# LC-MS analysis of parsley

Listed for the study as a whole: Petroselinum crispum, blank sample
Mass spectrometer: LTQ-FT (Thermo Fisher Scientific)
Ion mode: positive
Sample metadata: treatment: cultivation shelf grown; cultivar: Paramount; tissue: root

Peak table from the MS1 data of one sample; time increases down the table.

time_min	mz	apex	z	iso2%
62.30	566.0536	3.4e4	-	-
62.30	183.0858	3.4e4	-	-
62.30	566.4414	3.3e4	-	-
62.30	566.0485	3.2e4	3	-
62.30	565.9523	3.2e4	2	-
62.33	394.9379	1.1e5	-	-
62.33	564.2383	9.3e4	1	-
62.33	596.2652	8.6e4	-	-
62.33	566.1531	6.9e4	-	-
62.33	450.7872	6.5e4	-	-
62.33	539.6018	5.5e4	-	-
62.33	609.5352	3.8e4	-	-
62.33	566.4308	3.1e4	-	-
62.38	368.5957	7.5e4	-	-
62.41	425.3077	3.9e4	-	-
62.47	614.3260	9.1e4	-	-
62.49	671.2855	3.3e4	1	-
62.52	614.3128	2.9e4	-	-
62.54	262.2159	4.8e4	-	-
62.56	594.2847	7.7e4	1	7
62.59	725.2897	3.9e4	1	-
62.63	640.2902	3.3e4	1	-
62.66	691.1256	3.3e4	-	-
62.73	741.2835	4.9e4	1	-
62.73	614.2928	3.4e4	-	-
62.73	552.8663	2.8e4	-	-
62.76	580.2687	8.3e4	1	-
62.81	654.3052	7.6e4	1	-
62.81	614.3103	3.2e4	-	-
62.81	652.4934	2.9e4	1	19
62.89	614.3166	3.0e4	-	-
62.97	796.2884	1.0e5	1	5
63.00	614.2860	3.0e4	-	-
63.12	598.2788	8.4e4	1	6
63.12	628.2895	6.0e4	1	7
63.18	406.2221	7.6e4	1	-
63.27	509.2201	3.3e4	1	-
63.29	614.3223	3.3e4	-	-
63.29	691.1099	2.9e4	-	-
63.29	552.8927	2.8e4	-	-
